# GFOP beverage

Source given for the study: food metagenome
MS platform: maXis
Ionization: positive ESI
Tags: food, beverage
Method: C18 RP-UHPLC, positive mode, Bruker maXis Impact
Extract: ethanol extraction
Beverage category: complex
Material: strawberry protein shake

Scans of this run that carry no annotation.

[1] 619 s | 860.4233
283.0217 999
577.5231 225
603.5403 169
858.5819 136
842.4138 118
824.3975 94
284.0273 80
506.1451 72
857.3900 72
597.4902 71
245.9252 58
856.3928 58
488.1289 55
507.1492 54

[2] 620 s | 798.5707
184.0754 999
798.5718 116
185.0783 59

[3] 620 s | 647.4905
647.4911 999
645.4528 213
645.9559 155
335.2243 82
391.2462 58
479.3776 49

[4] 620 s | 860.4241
283.0223 999
577.5239 180
858.5861 150
603.5427 111
842.4127 85
578.5297 77
599.5029 67
504.1244 53
824.4001 53
245.9260 51
857.3932 48
284.0245 47
843.4218 42

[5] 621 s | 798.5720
184.0753 999
798.5737 100
185.0784 47

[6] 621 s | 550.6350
550.6354 999
282.2856 36
298.3475 30
548.0579 24
548.6252 22

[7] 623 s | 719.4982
719.4980 999
623.5057 55
577.5196 53
601.5247 43
120.9678 31
575.5061 30
602.5363 29
599.5089 24
717.4824 24
117.0922 23
578.5281 19

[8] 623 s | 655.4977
655.4968 999
653.5026 183
653.4280 118
653.6783 83
653.7745 82
653.9388 75
375.2592 43
653.0909 37
309.2816 33
115.0808 32
319.2277 27

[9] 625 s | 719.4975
719.4989 999
601.5250 107
577.5287 93
623.5081 59
576.5210 56
117.0936 43
624.5095 42
717.1364 37
575.5059 35
716.8041 34
175.1335 30
717.8071 28

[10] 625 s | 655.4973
653.5026 999
655.5020 437
653.4348 233
653.6794 121
652.4936 85
653.9337 62
371.2425 56

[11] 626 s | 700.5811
264.2721 999
265.2751 221
282.2818 150
520.5165 149
252.2715 97
601.5294 84
521.5154 83
559.4810 77
502.5038 70
682.5672 62
490.5049 43
599.5094 41

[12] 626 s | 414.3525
151.0775 999
414.3510 237
150.0681 216
191.1093 187
152.0803 58
95.0880 56
219.1404 41

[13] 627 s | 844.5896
844.5906 999
841.6089 223
843.0732 139
842.5880 117
842.6101 116
117.0942 40
599.5148 40
175.1355 38
600.5133 28
184.0749 27
365.1061 27
115.0764 20
573.4975 16

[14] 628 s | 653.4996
653.5043 999
651.4876 139
309.2823 23
371.2451 18

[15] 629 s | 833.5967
830.0688 999
830.5669 737
577.5298 650
829.5682 421
184.0757 293
117.0927 279
831.0709 250
578.5316 246
115.0767 230
573.4919 204
175.1346 145
715.4401 141
157.1269 140
445.2831 134

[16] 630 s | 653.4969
653.4918 999
371.2449 33
317.2116 33
651.4518 24
319.2299 20
309.2883 20
651.9406 17

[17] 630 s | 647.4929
647.4921 999
335.2256 122
391.2494 44
336.2283 20
645.4712 18
313.2818 16

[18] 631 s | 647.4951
647.4937 999
335.2232 138
645.4813 69
391.2456 45
336.2258 45
313.2804 32

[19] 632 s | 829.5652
829.5676 999
827.5915 104
573.4933 76
184.0729 72
115.0771 53
748.5132 44
186.1230 32
175.1375 32
215.1485 29
255.1563 26
389.2596 25
365.1138 25

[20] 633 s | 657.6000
358.3134 999
384.3297 589
385.3341 276
654.4887 241
359.3199 200
375.3388 193
639.5903 169
401.3565 130
655.4930 127
105.0718 89
640.6022 74
360.3170 57
355.3016 56

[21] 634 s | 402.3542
137.0614 999
177.0940 743
402.3551 448
138.0688 365
136.0533 304
150.0695 136
163.0774 131
191.1086 88
178.0969 66
121.0660 64
151.0756 57
108.0602 51

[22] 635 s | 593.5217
313.2780 999
337.2783 801
314.2823 213
575.5080 197
338.2817 174
263.2412 155
576.5164 138
590.0736 117
590.4067 114
590.7409 96
245.2292 85
239.2411 82
109.1025 64
123.1186 60

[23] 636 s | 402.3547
137.0612 999
177.0942 579
402.3561 360
138.0687 319
136.0524 254
163.0765 85
178.0964 82
109.0677 68
150.0689 56
121.0685 46
149.0619 41

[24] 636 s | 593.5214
313.2778 999
337.2784 770
590.4042 309
590.7416 244
314.2799 230
575.5098 190
338.2815 185
590.0721 129
263.2387 113
576.5103 97
95.0883 82
123.1190 74
245.2291 67
310.3150 60

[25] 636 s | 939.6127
939.6112 999
683.3662 48
659.3655 19
337.2733 13
338.2853 12
184.0759 11
314.2836 11
937.7569 10
339.2915 9
858.5847 9
575.5020 9

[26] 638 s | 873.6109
873.6107 999
871.5940 123
872.1017 96
283.0234 66
613.4829 39
365.1048 27
215.1443 23
614.4869 22
115.0791 20
453.3433 20
173.1221 19
117.0991 15
186.1244 15
157.1101 14

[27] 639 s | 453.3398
187.0392 999
453.3401 125
188.0424 107
205.0488 46

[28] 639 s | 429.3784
165.0931 999
167.0726 290
177.0932 166
151.0773 163
163.1144 160
205.1252 157
191.1089 153
149.0988 151
429.3777 148
166.0970 115
219.1408 89
165.0566 67
193.0874 64
233.1560 53

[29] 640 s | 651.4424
651.4451 999
648.4375 193
648.1008 109
648.7652 77
649.1089 50
355.2905 47
649.4172 44
309.2859 40

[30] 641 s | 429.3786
165.0934 999
167.0729 238
205.1258 180
191.1088 172
149.0984 131
429.3787 125
177.0932 119
151.0785 108
163.1147 106
166.0963 105
137.0990 80
219.1406 73
187.1136 71
201.1306 68

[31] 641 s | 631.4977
631.4998 999
629.4312 819
629.9339 466
319.2285 42
365.1138 39

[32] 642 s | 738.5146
597.4965 999
637.4872 422
598.4995 388
638.4897 220
735.4676 168
599.5040 155
736.4802 150
736.8240 112
736.1556 94
304.2677 92
621.4927 83
639.4891 82
719.4709 75
306.2834 53

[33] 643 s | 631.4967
631.4985 999
629.4303 682
629.9322 465
319.2292 55
375.2558 47
628.4265 35
313.2823 31
628.7592 30

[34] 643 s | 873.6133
873.6122 999
613.4880 64
283.0238 57
871.5984 40
872.0984 33
614.5007 27
117.0904 26
233.1785 25
366.1122 24
631.5005 24

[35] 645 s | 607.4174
607.4183 999
605.3933 40
604.4182 36
283.2720 30
605.4442 29
311.2952 27

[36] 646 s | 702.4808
702.4796 999
559.4804 177
365.1091 120
601.5256 92
699.0018 53
560.4821 44
602.5272 39
699.5044 39
384.3401 28
309.2846 28
263.2358 26
109.1053 24
101.0620 23
203.0563 22

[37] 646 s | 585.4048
585.4048 999
558.0200 89
80.9498 39
282.2852 37

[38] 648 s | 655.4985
655.4990 999
319.2279 69
375.2560 40
653.4622 22
320.2314 19
653.9775 19
337.2784 16
652.7718 14

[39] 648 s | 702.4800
702.4782 999
559.4780 331
365.1116 217
601.5287 141
699.4995 112
337.2782 105
560.4804 82
602.5322 67
698.9977 60
203.0520 52
95.0877 49
135.1191 47
265.2535 46
603.5376 46

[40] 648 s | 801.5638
801.5581 999
184.0759 564
521.3152 152
799.5418 95
799.8628 93
630.4890 86
798.5702 74
629.4802 73
798.0474 65
799.0430 37
185.0786 30
800.0620 30
656.5021 30
524.3391 28

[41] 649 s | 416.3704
151.0775 999
416.3708 214
191.1095 198
150.0695 171
152.0819 131
177.0936 101

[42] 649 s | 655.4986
655.4996 999
319.2295 111
653.4595 104
320.2313 65
337.2771 39
653.9594 38
309.2807 31
652.9609 30
375.2548 29

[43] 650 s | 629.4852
629.4814 999
317.2132 170
373.2376 121
627.4282 41
151.0800 34
365.1077 33

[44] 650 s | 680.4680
680.4663 999
677.4515 102
677.7844 77
309.2844 67
115.0793 46
678.1183 41
438.3499 39
678.4463 37

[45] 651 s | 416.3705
151.0777 999
416.3714 207
191.1093 188
150.0694 162
152.0828 128
177.0940 71

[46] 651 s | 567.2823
438.3539 999
439.3569 304
310.3151 154
282.2813 124
327.3424 50

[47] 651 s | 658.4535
658.4532 999
655.5016 230
656.5035 136
187.0400 33
310.2858 26
438.3546 23
175.1347 18
309.2780 18

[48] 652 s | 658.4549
658.4529 999
655.5013 232
656.5024 161
309.2812 39
656.4381 26

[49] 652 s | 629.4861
629.4841 999
317.2116 115
373.2430 54
365.1117 47
190.9061 37
627.4231 26

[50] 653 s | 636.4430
636.4407 999
283.2671 51
309.2803 45
633.7683 40
633.4231 33
311.2979 30
365.1074 23

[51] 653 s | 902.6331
902.6348 999
900.6134 40
305.9829 33
901.1180 28
637.4913 26
735.4589 26
899.6614 18
117.0931 17
447.3002 17
233.1806 17
175.1363 16

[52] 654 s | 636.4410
636.4417 999
283.2686 37
311.3001 35
365.1087 25
633.4564 25
633.4257 25
634.4239 20
309.2765 18
312.3040 16
203.0499 15
123.0420 13

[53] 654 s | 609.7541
609.7551 999
277.2222 107
151.1132 61
283.2690 61
365.1129 46
310.3148 43
607.4247 40
563.5567 37
255.2360 36

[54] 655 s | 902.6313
902.6331 999
900.6494 49
305.9839 42
899.6559 42
901.1141 33
735.4730 32
117.0951 29
637.4858 24
505.3486 24
186.1274 21
365.1163 19
757.4537 19
900.5772 19
157.1203 18

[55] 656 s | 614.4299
614.4268 999
309.2852 30

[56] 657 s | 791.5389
791.5409 999
535.2977 89
789.8588 59
789.5304 54
511.2959 54
157.1264 32
184.0749 29
616.5071 27
789.6459 26
512.3030 25
536.3019 23
615.5071 23
513.2913 22
736.5045 21

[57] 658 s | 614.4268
614.4269 999
309.2841 50
393.1973 31

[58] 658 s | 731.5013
731.4987 999
637.4914 336
728.0185 135
728.5175 131
115.0789 67
309.2834 57

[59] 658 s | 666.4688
666.4706 999
311.2984 141
495.2755 87
551.3422 77
283.2692 63
607.4053 61
663.1232 48
439.2108 47
664.1860 45
365.1079 44

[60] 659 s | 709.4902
709.4887 999
706.8166 119
611.4741 111
707.1537 111
707.4882 97
309.2854 75
706.4811 48
203.0573 40
612.4772 39
707.9749 39
707.8257 30
615.5085 30
693.4658 29
595.4738 25

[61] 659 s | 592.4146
592.4141 999
365.1121 58
310.3164 51
589.4421 36
282.2823 35
589.5634 31

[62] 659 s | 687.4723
687.4741 999
547.4821 233
685.4449 137
589.4902 81
548.4851 69
309.2854 50
277.2195 38
259.2085 32
365.1086 31
351.2606 27
666.4414 26

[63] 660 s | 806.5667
806.5690 999
804.5435 323
805.0558 133
804.8730 124
804.2069 95
323.2989 52
803.5737 32
115.0750 28
146.9826 27
184.0779 27
157.1180 27
175.1335 26
99.0811 26
117.0966 25

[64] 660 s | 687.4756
687.4756 999
685.4454 111
309.2835 62
547.4789 57
589.4929 28
548.4845 26
277.2213 19
590.4802 16
365.1098 16
190.9045 13

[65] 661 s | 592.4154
592.4148 999
313.2762 245
365.1127 154
339.2991 89
577.5258 55
590.4388 52
314.2800 48
589.4258 45

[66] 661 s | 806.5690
806.5658 999
804.5440 573
805.0521 559
804.2087 193
804.8845 123
203.0536 56
601.5310 47
624.5291 45
804.0493 39
365.1085 37
637.4915 37
803.5374 36

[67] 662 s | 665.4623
665.4634 999
311.3018 110
551.3393 98
663.4619 46
495.2690 42
607.4002 36
309.2826 30
312.3115 28
662.0948 28
365.1060 27
552.3376 25
496.2672 24

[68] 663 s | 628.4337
628.4324 999
625.0506 70
625.4383 49
175.1384 48
585.5349 43
283.2599 42
626.0408 42

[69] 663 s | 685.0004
386.3481 999
384.3322 646
667.6220 310
387.3509 303
401.3594 298
403.3763 218
385.3357 205
682.4761 152
681.4796 152
681.9732 150
668.6296 136
355.3060 116
402.3654 107
682.9885 93

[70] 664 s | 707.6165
707.6168 999
705.6045 15
704.4916 14
611.4836 12
703.9910 6
365.1132 5

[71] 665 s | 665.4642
665.4634 999
311.3010 76
551.3318 34
386.3474 31
663.4633 30
495.2761 29
607.4034 23
309.2813 23
496.2764 20
439.2077 15
663.9506 15
384.3364 13
365.1011 13
629.3823 13

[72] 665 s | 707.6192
707.6207 999
705.6041 68
611.4735 17
704.4896 14
612.4849 8
101.0732 6
203.0525 5
705.4638 5
123.0454 5

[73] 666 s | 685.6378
386.3485 999
384.3350 588
387.3529 279
403.3756 230
401.3612 227
385.3390 198
667.6270 165
105.0719 146
668.6321 95
547.4841 63
355.3081 58
682.4778 57
404.3779 53
402.3657 44

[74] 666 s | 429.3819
165.0945 999
205.1273 190
177.0951 176
429.3813 162
163.1151 155
191.1121 141
149.1001 136
166.0973 103
164.0876 82
219.1424 79
175.1155 49
201.1321 48
233.1577 48
135.0837 43

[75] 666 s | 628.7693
628.7704 999
319.2318 50
389.2671 45
313.2800 39
365.1136 29
279.2408 29

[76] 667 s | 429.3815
165.0941 999
163.1148 164
191.1115 143
177.0935 142
205.1265 130
149.0984 124
166.0971 116
429.3833 98
164.0862 65
219.1431 59
175.1151 57
137.0992 51

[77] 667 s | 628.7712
628.7704 999
313.2829 119
319.2308 111
375.2533 49
314.2824 25
365.1083 24

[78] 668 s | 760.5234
760.5239 999
184.0773 142
365.1189 69
759.0213 63
757.5198 62
309.2825 60
757.0406 57
757.4530 51
620.4823 47
619.4780 46
758.5244 44
101.0707 42

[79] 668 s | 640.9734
283.2679 999
311.2976 994
637.4434 877
637.9562 708
638.4350 647
637.4879 530
309.2846 513
637.7601 436
638.1053 358
622.4392 241

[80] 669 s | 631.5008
631.5015 999
628.7697 301
629.1008 273
629.4383 206
319.2294 132
629.7728 79
375.2549 69
629.5654 64
628.4340 42
313.2797 41
628.0964 30
320.2289 26

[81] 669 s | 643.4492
643.4507 999
641.9363 63
309.2872 61
283.2690 60
123.0452 45
641.5546 44

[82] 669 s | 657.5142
657.5160 999
115.0759 52
235.1355 50

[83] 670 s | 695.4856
695.4912 999
637.4910 270
692.4805 143
692.8142 129
692.1521 106
638.4938 79
693.4607 75
309.2808 74
311.3008 66
597.4959 51
80.9500 47
365.1125 46
190.9066 39
693.1398 39

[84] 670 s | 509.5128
282.2835 999
254.2522 970
283.2890 230
310.3161 220
255.2547 198
226.2209 170
271.2805 136
281.3006 135
299.3100 89
253.2672 83
311.3178 55
300.3102 46
509.5053 43
256.2681 41

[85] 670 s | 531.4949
531.4944 999
365.1097 134
203.0559 26
366.1169 24
381.8053 20
334.8159 20
185.0423 19

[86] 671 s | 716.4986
716.4974 999
309.2831 42
617.4630 18
714.5601 18
713.5706 17
549.4230 16
714.5057 15
657.5115 14
615.5186 13
595.4838 13
714.9750 13
597.4785 12
659.5349 12
618.4770 12

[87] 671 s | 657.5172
657.5162 999
319.2314 118
655.4982 46

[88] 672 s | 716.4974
716.4972 999
549.4277 24
309.2834 23
573.4955 19
550.4271 17
617.4558 14
714.5000 14
657.5032 14
615.5089 13
595.4796 13
713.5555 12
574.4924 11
99.0834 10
675.1983 10

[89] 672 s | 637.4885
637.4901 999
283.2695 92
311.3010 74
635.4445 69
337.2791 45
335.2708 42
635.9566 41
634.9350 38
357.2419 35
634.4322 34
339.2956 28
312.3018 27
365.1126 26
622.7707 25

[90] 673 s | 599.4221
599.4224 999
597.4971 37
596.6067 35
365.1133 31
596.3958 29
597.4045 29
309.2874 28

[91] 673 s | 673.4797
673.4784 999
671.4653 96
671.1855 62
184.0767 52
671.9678 38
